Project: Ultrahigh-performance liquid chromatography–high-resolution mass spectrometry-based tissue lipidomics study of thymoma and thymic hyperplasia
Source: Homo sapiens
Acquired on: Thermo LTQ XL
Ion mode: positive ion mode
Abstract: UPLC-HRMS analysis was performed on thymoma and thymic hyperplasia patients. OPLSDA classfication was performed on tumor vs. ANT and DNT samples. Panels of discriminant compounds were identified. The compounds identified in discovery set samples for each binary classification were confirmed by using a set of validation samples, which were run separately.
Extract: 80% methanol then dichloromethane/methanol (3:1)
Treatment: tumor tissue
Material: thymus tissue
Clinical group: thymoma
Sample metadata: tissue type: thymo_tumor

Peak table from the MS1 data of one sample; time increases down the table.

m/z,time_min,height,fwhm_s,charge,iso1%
286.311,0.93,5.9e4,8,1,16
670.450,0.93,4.3e4,6,1,26
198.164,0.93,4.3e4,7,-,-
614.482,0.93,4.2e4,5,1,28
124.086,0.93,3.5e4,6,-,-
414.357,0.93,2.9e4,6,1,26
489.319,0.93,2.4e4,5,-,-
524.332,0.93,2.2e4,6,-,-
658.509,0.93,2.2e4,7,-,-
312.326,0.93,2.0e4,8,-,-
429.518,0.93,1.9e4,16,-,-
642.444,0.93,1.9e4,5,-,-
299.306,0.94,1.6e5,6,1,11
380.337,0.94,1.3e5,5,1,10
278.248,0.94,7.4e4,7,1,13
526.430,0.94,6.0e4,5,1,22
268.300,0.94,4.3e4,7,-,-
570.455,0.94,4.1e4,6,1,50
232.206,0.94,2.9e4,5,-,-
445.291,0.94,1.9e4,8,-,-
177.034,0.94,1.7e4,11,-,-
482.404,0.95,6.4e4,6,1,25
508.302,0.95,2.6e4,6,-,-
522.321,0.95,1.6e4,5,-,-
384.357,0.95,1.5e4,10,-,-
254.248,0.97,7.7e4,7,1,12
533.502,0.97,4.5e4,4,1,32
531.272,0.97,2.7e4,8,1,54
975.638,0.97,2.5e4,4,-,-
256.300,0.98,1.2e5,6,1,9
402.394,0.98,1.1e5,6,1,22
312.363,0.98,6.9e4,6,1,17
292.285,0.98,6.3e4,6,-,-
490.458,0.98,2.1e4,5,-,-
533.429,0.98,1.6e4,5,-,-
328.321,0.98,1.6e4,8,-,-
618.361,1.00,1.6e5,5,1,20
394.352,1.00,5.7e4,7,-,-
438.378,1.00,5.3e4,8,-,-
597.392,1.00,2.8e4,6,-,-
506.322,1.00,2.1e4,6,-,-
760.576,1.00,1.9e4,4,-,-
510.355,1.01,1.6e5,7,1,18
583.323,1.01,1.3e5,5,1,20
506.359,1.01,2.3e4,8,-,-
351.322,1.01,2.2e4,9,-,-
716.548,1.01,1.6e4,6,-,-
275.259,1.01,1.6e4,5,-,-
369.384,1.03,1.7e5,5,1,11
302.245,1.03,9.0e4,5,1,14
318.219,1.03,5.4e4,7,-,-
585.269,1.03,3.7e4,6,1,33
263.237,1.03,2.4e4,7,-,-
672.524,1.03,2.2e4,6,-,-
554.174,1.03,1.7e4,5,-,-
364.215,1.03,1.7e4,10,-,-
933.627,1.03,1.6e4,5,-,-
360.256,1.03,1.6e4,5,-,-
350.326,1.04,8.0e4,6,1,13
238.144,1.04,4.7e4,16,-,-
617.596,1.04,2.9e4,10,1,56
314.342,1.04,2.8e4,8,-,-
306.300,1.04,1.6e4,9,-,-
270.280,1.06,6.4e4,5,-,-
628.498,1.06,3.3e4,6,1,36
584.472,1.06,3.0e4,6,1,31
376.318,1.06,2.0e4,10,-,-
689.492,1.06,1.5e4,7,-,-
284.331,1.07,7.8e4,7,-,-
186.044,1.07,4.3e4,20,-,-
342.300,1.07,3.9e4,9,-,-
170.066,1.07,3.3e4,29,-,-
540.445,1.09,3.6e4,8,1,30
535.519,1.11,1.7e5,4,1,17
490.328,1.11,1.6e4,6,-,-
511.519,1.12,1.2e5,4,1,15
480.404,1.12,4.5e4,8,1,27
496.419,1.12,3.6e4,8,-,-
228.196,1.14,7.8e4,14,-,-
273.291,1.14,3.6e4,6,-,-
411.394,1.14,3.4e4,8,-,-
961.660,1.14,2.4e4,6,1,63
524.341,1.14,2.1e4,8,-,-
408.367,1.14,1.8e4,13,-,-
546.351,1.15,5.4e4,7,1,32
562.327,1.15,4.0e4,7,1,26
551.586,1.15,2.3e4,5,-,-
527.378,1.15,2.0e4,8,-,-
472.399,1.15,1.8e4,8,1,36
1019.700,1.15,1.8e4,9,1,75
131.094,1.15,1.6e4,7,-,-
550.386,1.17,1.7e5,6,1,22
282.270,1.17,4.5e4,11,1,24
356.261,1.17,3.6e4,5,-,-
452.394,1.17,3.2e4,10,-,-
358.277,1.17,3.2e4,5,-,-
452.313,1.17,2.5e4,6,-,-
698.482,1.17,2.5e4,4,-,-
563.501,1.17,2.2e4,8,-,-
525.352,1.17,1.9e4,6,-,-
611.516,1.17,1.5e4,5,-,-
320.235,1.18,1.7e5,9,1,12
619.612,1.18,6.7e4,12,1,58
282.287,1.18,5.4e4,14,-,-
420.293,1.18,3.8e4,4,-,-
282.294,1.18,2.8e4,9,-,-
282.264,1.18,2.5e4,10,-,-
564.574,1.18,2.4e4,4,-,-
398.435,1.18,2.4e4,7,-,-
398.362,1.18,2.0e4,5,-,-
368.261,1.18,1.5e4,12,-,-
105.042,1.20,1.1e5,11,-,-
260.238,1.20,8.3e4,5,-,-
298.347,1.20,5.8e4,6,1,17
564.540,1.20,2.9e4,10,-,-
140.889,1.20,1.5e4,9,-,-
1005.687,1.21,1.7e5,7,1,45
352.393,1.21,2.0e4,8,-,-
928.773,1.21,1.7e4,7,1,45
963.639,1.23,9.8e4,7,1,41
563.565,1.23,8.8e4,7,-,-
198.169,1.23,4.0e4,14,-,-
408.307,1.23,3.6e4,8,-,-
563.522,1.23,3.0e4,8,1,42
200.049,1.23,3.0e4,4,-,-
966.389,1.23,1.8e4,10,-,-
439.425,1.23,1.7e4,5,-,-
800.181,1.23,1.6e4,15,-,-
727.600,1.24,1.3e5,9,1,41
366.231,1.24,4.1e4,16,1,28
729.579,1.24,3.8e4,5,1,57
647.501,1.24,2.4e4,12,1,56
364.342,1.24,1.9e4,11,-,-
1014.595,1.24,1.8e4,5,1,77
282.302,1.24,1.5e4,11,-,-
344.271,1.25,9.5e4,8,1,21
244.191,1.25,5.3e4,9,-,-
392.315,1.25,3.8e4,6,-,-
429.508,1.25,1.9e4,11,-,-
344.301,1.25,1.7e4,5,-,-
344.225,1.25,1.7e4,6,-,-
504.305,1.25,1.7e4,14,-,-
362.305,1.27,8.8e4,6,1,16
412.378,1.27,6.4e4,6,1,27
508.339,1.27,6.3e4,10,1,22
688.368,1.27,5.6e4,9,1,37
344.283,1.27,4.1e4,7,-,-
344.244,1.27,3.1e4,6,-,-
563.533,1.27,3.0e4,5,-,-
200.047,1.27,2.6e4,18,-,-
453.440,1.27,2.5e4,5,-,-
282.296,1.27,2.3e4,13,-,-
424.281,1.27,2.1e4,11,-,-
344.232,1.27,1.6e4,5,-,-
482.312,1.28,2.5e4,8,-,-
282.266,1.28,1.9e4,6,-,-
546.436,1.30,9.9e4,6,1,29
282.274,1.30,5.0e4,5,1,18
198.171,1.30,2.9e4,13,-,-
482.340,1.30,2.6e4,10,-,-
308.295,1.30,2.2e4,10,-,-
482.306,1.30,1.6e4,13,-,-
296.295,1.31,4.3e4,11,-,-
589.566,1.33,2.1e4,11,1,38
947.645,1.36,1.8e4,5,1,55
474.312,1.36,1.7e4,6,1,39
200.043,1.36,1.7e4,12,-,-
408.383,1.38,1.1e5,8,1,15
467.456,1.39,7.2e4,6,1,15
426.466,1.39,2.5e4,7,1,30
482.419,1.42,4.4e4,8,1,24
456.405,1.44,1.4e5,6,1,15
725.519,1.45,1.7e4,8,2,70
370.331,1.48,2.8e4,8,1,16
703.506,1.48,1.6e4,10,2,96
681.493,1.50,1.8e4,10,2,68
716.400,1.52,5.6e4,8,1,38
429.404,1.52,2.7e4,10,1,26
659.480,1.53,2.4e4,7,2,67
368.425,1.53,2.1e4,8,-,-
130.159,1.53,1.8e4,12,-,-
116.143,1.55,1.6e4,14,-,-
324.326,1.56,2.1e4,10,-,-
439.425,1.58,2.5e4,7,1,23
637.467,1.58,1.9e4,8,2,75
615.453,1.63,1.5e4,9,2,73
301.322,1.64,7.3e4,8,1,12
286.311,1.64,6.4e4,14,1,14
306.277,1.64,2.7e4,7,-,-
386.308,1.64,2.2e4,7,1,18
198.168,1.64,1.9e4,6,-,-
448.363,1.66,2.8e4,8,1,23
615.579,1.66,1.8e4,6,1,46
552.402,1.68,4.2e4,8,1,28
105.042,1.68,4.1e4,8,-,-
348.266,1.68,2.2e4,8,-,-
641.594,1.69,4.0e4,7,1,35
647.643,1.69,2.8e4,30,1,44
394.262,1.69,2.1e4,14,1,24
638.335,1.71,2.6e4,7,1,41
360.326,1.71,2.5e4,9,-,-
150.058,1.71,2.3e4,14,-,-
413.265,1.72,2.9e4,6,1,21
416.313,1.72,1.6e4,7,-,-
394.331,1.74,8.8e4,9,1,16
288.269,1.74,4.3e4,7,1,16
298.311,1.79,9.0e4,9,-,-
336.326,1.79,8.7e4,8,1,12
645.628,1.79,2.9e4,8,1,48
510.354,1.79,2.2e4,9,-,-
336.312,1.80,2.5e4,6,-,-
536.370,1.82,2.8e4,9,1,27
681.595,1.83,8.4e4,7,1,34
490.425,1.83,7.7e4,9,1,21
621.629,1.83,2.4e4,8,1,44
198.170,1.83,1.8e4,19,-,-
672.386,1.83,1.6e4,36,-,-
326.342,1.85,7.3e4,13,-,-
372.303,1.86,3.5e4,9,1,23
300.272,1.91,2.1e4,7,-,-
390.336,1.91,2.1e4,8,1,14
440.409,1.93,1.7e4,8,-,-
368.425,1.94,2.3e4,9,1,18
407.386,1.96,1.5e5,6,1,10
338.342,2.02,1.5e5,16,1,13
490.344,2.06,1.4e5,7,1,17
473.317,2.06,2.3e4,8,1,28
518.374,2.06,1.7e4,9,1,34
934.641,2.11,1.2e5,9,1,43
955.568,2.12,2.0e4,10,1,65
436.415,2.17,9.3e4,7,1,17
564.438,2.17,2.0e4,11,1,24
495.488,2.24,3.1e4,8,1,29
340.357,2.27,9.8e4,7,1,12
510.450,2.27,2.7e4,10,1,34
590.454,2.29,6.5e4,11,1,25
130.159,2.32,2.6e4,42,-,-
152.071,2.40,1.9e4,100,-,-
185.077,2.40,1.7e4,45,-,-
103.123,2.42,4.1e4,41,-,-
103.131,2.44,2.8e4,41,-,-
488.394,2.49,8.1e4,10,1,17
352.357,2.52,2.9e4,10,1,23
171.149,2.54,7.7e4,111,-,-
186.044,2.55,1.4e5,228,-,-
422.303,2.55,1.2e5,32,-,-
138.055,2.55,1.1e5,116,1,3
340.321,2.65,3.6e4,8,1,19
366.323,2.65,2.0e4,8,-,-
312.327,2.67,1.2e5,10,1,14
360.324,2.67,1.1e5,8,1,12
647.644,2.67,2.4e4,16,-,-
105.042,2.67,1.8e4,8,-,-
697.657,2.68,4.4e4,7,1,45
422.294,2.70,2.9e4,9,1,16
398.344,2.70,2.8e4,8,1,23
675.653,2.71,2.4e4,10,1,55
338.332,2.71,2.1e4,8,-,-
384.336,2.71,1.5e4,27,-,-
484.472,2.73,1.3e5,19,1,16
198.166,2.73,1.5e4,27,-,-
118.086,2.75,1.6e5,12,-,-
142.026,2.78,8.7e4,155,-,-
118.086,2.86,1.6e5,8,-,-
388.357,2.86,1.7e4,8,1,25
167.013,2.89,1.6e5,103,1,4
170.066,2.89,5.1e4,199,-,-
378.373,2.94,1.3e5,10,1,15
670.467,2.99,3.0e4,13,1,40
354.373,3.01,6.1e4,21,1,16
122.096,3.01,4.5e4,188,-,-
118.086,3.09,1.7e5,5,-,-
125.986,3.09,5.4e4,135,-,-
488.394,3.09,4.0e4,7,-,-
384.337,3.13,1.7e4,19,1,22
384.356,3.13,1.6e4,44,-,-
167.013,3.14,1.6e5,14,-,-
328.303,3.14,2.0e4,8,1,14
138.055,3.16,1.0e5,4,-,-
647.511,3.19,3.1e4,12,1,32
160.181,3.26,4.1e4,66,-,-
109.076,3.31,2.6e4,89,-,-
650.474,3.33,1.8e4,13,1,38
118.086,3.34,1.6e5,8,-,-
366.373,3.38,4.7e4,10,1,17
167.013,3.39,1.4e5,7,-,-
673.528,3.39,8.7e4,10,1,27
110.060,3.39,2.3e4,117,-,-
138.055,3.41,1.2e5,18,-,-
238.144,3.41,8.3e4,223,-,-
536.502,3.41,1.8e4,31,-,-
167.013,3.44,1.6e5,8,-,-
836.542,3.46,3.5e4,15,1,46
592.470,3.49,1.7e5,14,1,21
151.035,3.49,2.1e4,62,-,-
548.406,3.53,1.7e4,11,1,29
118.086,3.54,1.6e5,8,-,-
566.453,3.54,2.6e4,12,1,31
130.159,3.56,3.2e4,93,-,-
103.123,3.58,4.3e4,111,-,-
144.102,3.59,2.7e4,95,-,-
118.086,3.63,1.6e5,8,-,-
538.481,3.68,1.6e4,14,1,31
698.498,3.71,5.0e4,8,1,30
512.466,3.73,3.7e4,10,1,26
138.055,3.74,1.1e5,27,-,-
368.389,3.74,7.5e4,9,1,11
120.044,3.74,1.7e4,134,-,-
121.122,3.76,1.1e5,5,-,-
618.484,3.76,2.0e4,15,-,-
151.061,3.78,3.1e4,210,-,-
702.505,3.79,2.2e4,10,1,36
442.354,3.81,1.2e5,7,1,14
384.335,3.81,1.6e4,30,-,-
380.389,3.83,6.9e4,9,1,13
167.013,3.84,1.3e5,32,-,-
125.107,3.84,2.8e4,107,-,-
812.543,3.86,8.2e4,10,1,35
121.122,3.89,1.1e5,8,-,-
556.530,3.91,1.2e5,7,1,19
384.336,3.91,1.6e4,20,-,-
367.336,3.94,2.1e4,6,1,28
838.557,3.94,1.5e4,8,1,52
132.102,3.99,1.7e5,7,-,-
118.086,3.99,1.6e5,8,-,-
392.388,4.01,9.4e4,8,1,16
174.160,4.01,9.0e4,204,-,-
661.527,4.01,5.7e4,10,1,25
132.102,4.08,1.7e5,4,-,-
118.086,4.08,1.6e5,4,1,4
828.552,4.09,1.7e4,10,1,41
118.086,4.13,1.5e5,9,-,-
474.429,4.13,2.2e4,8,1,24
366.373,4.14,1.7e4,9,-,-
814.559,4.14,1.6e4,10,-,-
438.503,4.16,1.6e5,10,1,23
132.102,4.16,1.6e5,8,-,-
368.353,4.17,9.1e4,7,1,16
924.558,4.17,2.7e4,9,1,61
384.337,4.17,1.7e4,26,-,-
121.122,4.22,1.6e5,25,-,-
687.542,4.22,1.8e4,11,1,31
332.331,4.24,1.6e4,90,1,20
608.464,4.25,2.8e4,8,1,37
719.570,4.27,1.3e5,9,1,30
138.055,4.27,1.2e5,30,1,5
462.146,4.29,5.5e4,11,1,18
116.143,4.29,3.7e4,140,-,-
358.368,4.29,3.0e4,105,-,-
132.102,4.30,1.6e5,9,-,-
167.013,4.30,1.0e5,64,-,-
103.131,4.32,3.3e4,119,-,-
702.506,4.34,4.8e4,9,1,29
132.102,4.38,1.6e5,10,-,-
814.559,4.43,1.0e5,7,1,34
698.498,4.43,3.1e4,12,1,46
406.404,4.45,1.4e5,7,1,12
407.333,4.45,1.3e5,79,-,-
900.559,4.45,5.2e4,9,1,49
717.553,4.45,3.2e4,9,1,44
384.360,4.47,2.5e4,24,-,-
384.337,4.47,2.1e4,13,1,29
184.170,4.47,1.9e4,195,-,-
384.333,4.47,1.6e4,7,1,38
394.404,4.48,4.0e4,9,1,19
118.086,4.50,1.5e5,36,-,-
386.353,4.50,4.5e4,96,-,-
838.559,4.51,7.6e4,16,1,41
521.380,4.51,1.8e4,6,-,-
516.426,4.53,1.5e5,7,1,17
778.537,4.55,4.0e4,13,1,56
443.395,4.58,3.2e4,68,-,-
412.378,4.58,2.2e4,82,-,-
870.598,4.58,1.7e4,10,-,-
384.337,4.63,2.2e4,15,1,29
876.558,4.64,5.0e4,10,1,41
812.542,4.66,2.9e4,11,1,44
198.164,4.66,1.5e4,18,-,-
697.525,4.68,1.2e5,7,1,25
713.497,4.68,1.5e4,7,1,40
789.667,4.69,3.5e4,42,1,44
675.489,4.71,2.1e4,8,1,40
675.599,4.71,1.8e4,8,1,42
676.568,4.71,1.6e4,12,1,35
572.441,4.74,1.8e4,50,-,-
840.574,4.77,5.7e4,10,1,48
701.601,4.80,2.3e4,9,1,45
701.514,4.80,1.8e4,12,1,63
723.541,4.83,1.2e5,8,1,30
814.559,4.83,1.1e5,8,1,36
702.586,4.83,2.6e4,7,-,-
739.514,4.83,2.1e4,7,1,43
370.257,4.83,1.9e4,8,2,41
384.336,4.83,1.9e4,18,-,-
798.563,4.83,1.8e4,9,-,-
728.522,4.85,6.9e4,11,1,44
620.500,4.85,2.3e4,10,1,39
198.166,4.90,1.8e4,17,-,-
764.543,4.91,3.9e4,9,1,43
762.505,4.91,1.8e4,10,-,-
